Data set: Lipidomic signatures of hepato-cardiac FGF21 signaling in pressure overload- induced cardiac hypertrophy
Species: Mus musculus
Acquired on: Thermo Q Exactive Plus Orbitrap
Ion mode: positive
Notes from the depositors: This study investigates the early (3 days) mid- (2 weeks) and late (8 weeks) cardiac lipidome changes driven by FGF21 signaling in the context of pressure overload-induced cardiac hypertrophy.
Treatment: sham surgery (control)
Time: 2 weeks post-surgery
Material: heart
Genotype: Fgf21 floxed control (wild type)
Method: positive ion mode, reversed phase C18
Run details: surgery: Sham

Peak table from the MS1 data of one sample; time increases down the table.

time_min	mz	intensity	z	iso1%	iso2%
0.52	239.2247	1.8e6	-	-	-
0.52	227.2060	1.1e6	-	-	-
0.55	302.1953	1.9e6	-	-	-
0.55	372.2220	7.5e5	-	-	-
0.55	187.1438	7.1e5	-	-	-
0.55	328.1958	6.4e5	-	-	-
0.55	158.1537	5.9e5	-	-	-
0.55	416.2481	5.8e5	-	-	-
0.55	242.1745	5.7e5	-	-	-
0.55	176.1279	3.8e5	-	-	-
0.55	284.2060	3.6e5	-	-	-
0.55	152.0703	3.5e5	-	-	-
0.55	204.1391	2.3e5	-	-	-
0.55	167.1178	1.9e5	-	-	-
0.55	192.1381	1.7e5	-	-	-
0.58	330.2266	1.9e6	-	-	-
0.58	567.3633	1.1e6	-	-	-
0.58	188.1754	6.8e5	-	-	-
0.58	344.2422	6.0e5	-	-	-
0.58	226.1585	4.5e5	-	-	-
0.58	212.1641	3.8e5	-	-	-
0.58	166.0860	3.7e5	-	-	-
0.58	170.1172	2.6e5	-	-	-
0.58	240.1800	2.2e5	-	-	-
0.58	180.1017	2.2e5	-	-	-
0.58	342.2268	2.1e5	-	-	-
0.58	167.1065	2.0e5	-	-	-
0.58	274.2006	2.0e5	-	-	-
0.58	328.2112	1.8e5	-	-	-
0.58	288.1799	1.6e5	-	-	-
0.58	388.2331	1.6e5	-	-	-
0.58	304.2111	1.5e5	-	-	-
0.58	169.0859	1.5e5	-	-	-
0.58	416.2635	1.5e5	-	-	-
0.58	432.2595	1.4e5	-	-	-
0.58	155.1064	1.4e5	-	-	-
0.58	372.2374	1.4e5	-	-	-
0.58	227.1274	1.4e5	-	-	-
0.58	153.0908	1.4e5	-	-	-
0.58	162.1275	1.2e5	-	-	-
0.61	376.2679	1.4e6	-	-	-
0.61	284.0460	1.0e6	1	24	26
0.61	314.2319	8.3e5	-	-	-
0.61	288.2162	7.6e5	-	-	-
0.61	358.2580	6.9e5	-	-	-
0.61	188.0765	6.1e5	-	-	-
0.61	286.2370	5.4e5	-	-	-
0.61	265.0151	5.2e5	-	-	-
0.61	577.3713	4.5e5	-	-	-
0.61	303.0769	4.2e5	-	-	-
0.61	226.1798	4.1e5	-	-	-
0.61	180.1381	4.0e5	-	-	-
0.61	332.2425	3.7e5	-	-	-
0.61	360.2010	3.5e5	-	-	-
0.61	241.9991	3.3e5	-	-	-
0.61	223.9886	2.8e5	-	-	-
0.61	174.1599	2.7e5	-	-	-
0.61	222.1485	2.5e5	-	-	-
0.61	356.2425	2.1e5	-	-	-
0.61	244.1902	2.0e5	-	-	-
0.61	195.1378	1.8e5	-	-	-
0.61	302.2319	1.7e5	-	-	-
0.61	402.2845	1.6e5	-	-	-
0.61	230.1233	1.6e5	-	-	-
0.61	372.2738	1.5e5	-	-	-
0.61	370.2582	1.5e5	-	-	-
0.61	300.1799	1.5e5	-	-	-
0.61	211.1326	1.5e5	-	-	-
0.61	444.2951	1.2e5	-	-	-
0.61	346.2582	1.2e5	-	-	-
0.61	430.2791	1.1e5	-	-	-
0.61	234.1484	1.0e5	-	-	-
0.65	228.1955	1.6e6	-	-	-
0.65	442.3362	1.1e6	-	-	-
0.65	540.0287	4.7e5	-	-	-
0.65	809.5394	3.2e5	-	-	-
0.65	156.1494	2.7e5	-	-	-
0.65	405.2730	2.1e5	-	-	-
0.65	525.6875	1.9e5	-	-	-
0.65	358.2219	1.8e5	-	-	-
0.65	360.2891	1.6e5	-	-	-
0.65	166.1225	1.5e5	-	-	-
0.65	450.3060	1.1e5	-	-	-
0.65	446.2743	9.4e4	-	-	-
0.65	488.3015	8.8e4	-	-	-
0.65	354.2633	7.6e4	-	-	-
0.68	342.2634	1.5e6	-	-	-
0.68	384.2740	8.2e5	-	-	-
0.68	374.2168	7.9e5	-	-	-
0.68	717.9580	7.3e5	-	-	-
0.68	517.8572	6.1e5	-	-	-
0.68	360.2739	6.1e5	-	-	-
0.68	478.9745	4.7e5	-	-	-
0.68	310.2370	3.6e5	-	-	-
0.68	329.0047	2.4e5	-	-	-
0.68	330.2634	2.1e5	-	-	-
0.68	362.3045	1.3e5	-	-	-
0.68	237.1846	1.2e5	-	-	-
0.68	406.2431	1.0e5	-	-	-
0.68	242.2588	9.3e4	-	-	-
0.68	398.3261	8.6e4	-	-	-
0.72	414.3211	1.1e6	-	-	-
0.72	386.2897	9.6e5	-	-	-
0.72	362.2684	6.1e5	-	-	-
0.72	616.4632	6.0e5	-	-	-
0.72	502.3159	2.8e5	-	-	-
0.72	415.2112	2.8e5	-	-	-
0.72	386.2532	2.5e5	-	-	-
0.72	314.1956	2.4e5	-	-	-
0.72	328.2842	8.3e4	-	-	-
0.72	201.2324	7.7e4	-	-	-
0.75	412.3055	8.0e5	-	-	-
0.75	328.2995	4.3e5	-	-	-
0.75	270.3151	2.3e5	-	-	-
0.75	356.2791	2.2e5	-	-	-
0.75	634.4216	2.0e5	3	130	-
0.75	476.3196	1.8e5	-	-	-
0.75	314.2683	1.3e5	-	-	-
0.75	269.2107	1.2e5	-	-	-
0.75	356.3152	9.1e4	-	-	-
0.75	185.1841	7.0e4	-	-	-
0.79	288.2892	1.3e6	-	-	-
0.79	348.3255	1.1e6	1	24	-
0.79	388.3053	1.0e6	-	-	-
0.79	394.2948	3.4e5	-	-	-
0.79	316.2841	2.0e5	-	-	-
0.79	412.3265	1.7e5	-	-	-
0.79	438.3210	1.3e5	-	-	-
0.82	514.3502	9.8e5	-	-	-
0.82	495.3413	8.2e5	2	55	-
0.82	358.2946	4.7e5	-	-	-
0.82	454.3885	3.9e5	1	24	-
0.82	400.2689	2.8e5	-	-	-
0.82	501.4078	1.5e5	-	-	-
0.86	451.3136	1.2e6	-	-	-
0.86	388.2113	9.5e5	-	-	-
0.86	163.0751	9.1e5	-	-	-
0.86	321.2417	8.2e5	-	-	-
0.86	542.3239	6.3e5	1	30	-
0.86	230.2474	6.2e5	-	-	-
0.86	382.2946	3.9e5	-	-	-
0.86	319.2262	3.7e5	-	-	-
0.86	366.2996	2.8e5	-	-	-
0.86	343.1533	2.6e5	-	-	-
0.86	294.2423	2.3e5	-	-	-
0.86	272.2579	2.2e5	-	-	-
0.86	256.2630	1.4e5	-	-	-
0.86	364.2838	1.1e5	-	-	-
0.86	301.2157	7.4e4	-	-	-
0.89	440.3363	1.4e6	-	-	-
0.89	578.0387	1.3e6	3	106	-
0.89	866.5547	6.8e5	2	111	-
0.89	446.3257	5.0e5	-	-	-
0.89	660.4887	2.7e5	-	-	-
0.89	704.5149	2.6e5	-	-	-
0.89	288.2526	2.4e5	-	-	-
0.89	366.2915	1.3e5	-	-	-
0.89	297.2419	1.3e5	-	-	-
0.89	515.4236	8.7e4	-	-	-
0.93	374.3407	1.4e6	-	-	-
0.93	296.2577	1.2e6	-	-	-
0.93	280.2628	1.1e6	-	-	-
0.93	343.3309	6.1e5	-	-	-
0.93	341.3153	6.0e5	-	-	-
0.93	256.2992	5.0e5	-	-	-
0.93	572.4356	4.6e5	-	-	-
0.93	300.3253	4.2e5	-	-	-
0.93	616.4625	3.0e5	-	-	-
0.93	436.3051	2.9e5	1	25	-
0.93	357.3468	2.2e5	-	-	-
0.93	269.2468	1.8e5	-	-	-
0.93	327.2524	1.4e5	-	-	-
0.93	318.3148	1.1e5	-	-	-
0.93	298.1856	7.1e4	-	-	-
0.96	510.2820	1.2e6	-	-	-
0.96	205.0855	7.9e5	-	-	-
0.96	484.3838	6.4e5	-	-	-
0.96	473.3435	5.4e5	-	-	-
0.96	528.4097	5.4e5	-	-	-
0.96	422.3255	4.7e5	1	24	-
0.96	298.2732	4.7e5	-	-	-
0.96	376.3564	3.7e5	-	-	-
0.96	390.3207	2.9e5	-	-	-
0.96	289.2155	1.3e5	-	-	-
0.96	404.3362	9.1e4	-	-	-
0.99	494.3234	1.2e6	-	-	-
0.99	355.2833	1.1e6	1	23	-
0.99	400.3049	8.9e5	-	-	-
0.99	396.3313	7.2e5	-	-	-
0.99	440.3574	6.7e5	-	-	-
0.99	395.2761	6.5e5	-	-	-
0.99	432.3676	6.4e5	1	23	-
0.99	314.3046	6.2e5	-	-	-
0.99	428.3363	6.1e5	-	-	-
0.99	417.3316	5.1e5	-	-	-
0.99	242.2837	3.5e5	-	-	-
0.99	373.2940	3.2e5	-	-	-
0.99	295.2260	2.7e5	-	-	-
0.99	431.3472	2.6e5	-	-	-
0.99	586.4517	2.5e5	-	-	-
